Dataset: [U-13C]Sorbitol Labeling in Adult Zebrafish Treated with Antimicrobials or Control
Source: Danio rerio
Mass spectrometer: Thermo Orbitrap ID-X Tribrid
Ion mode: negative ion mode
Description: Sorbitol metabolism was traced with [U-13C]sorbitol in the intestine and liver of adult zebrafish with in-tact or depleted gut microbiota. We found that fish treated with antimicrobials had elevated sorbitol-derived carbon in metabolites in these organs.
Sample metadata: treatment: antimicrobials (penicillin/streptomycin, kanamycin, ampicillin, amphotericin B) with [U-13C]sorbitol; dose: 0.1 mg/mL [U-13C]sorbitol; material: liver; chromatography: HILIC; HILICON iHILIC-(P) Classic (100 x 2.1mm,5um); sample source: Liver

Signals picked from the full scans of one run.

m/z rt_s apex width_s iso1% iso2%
173.423 508 3.2e3 7 - -
106.981 508 3.0e3 6 - -
150.023 508 5.5e3 11 - -
125.005 509 1.3e4 13 - -
206.012 510 7.9e3 18 - -
124.001 511 1.2e4 5 - -
124.050 511 4.7e3 3 - -
123.995 511 4.6e3 7 - -
124.065 511 3.9e3 3 - -
249.013 511 3.8e3 8 - -
123.925 511 3.7e3 4 - -
124.043 511 3.4e3 10 - -
341.109 511 3.4e3 10 - -
94.981 511 3.3e3 5 - -
123.965 511 7.6e3 3 - -
114.937 511 7.3e3 4 - -
126.007 511 4.0e3 5 - -
124.089 511 3.4e3 4 - -
466.124 511 2.9e3 10 - -
401.131 512 6.9e3 10 21 -
124.051 512 6.9e3 5 - -
124.000 512 4.4e3 10 - -
124.036 512 3.8e3 10 - -
245.043 512 5.5e3 12 - -
81.953 512 5.3e3 7 - -
115.040 512 2.9e3 8 - -
162.984 513 6.5e3 7 - -
118.993 513 5.9e3 6 - -
154.064 513 3.8e3 4 - -
142.021 513 3.4e3 8 - -
245.045 514 3.9e3 8 - -
116.935 514 4.4e3 7 - -
96.970 514 3.0e3 6 - -
157.125 515 5.0e3 4 - -
119.977 515 3.0e3 4 - -
102.057 516 4.2e3 4 - -
87.009 516 3.0e3 7 - -
396.019 517 3.0e3 6 - -
121.030 517 5.4e3 9 - -
119.976 517 5.1e3 12 - -
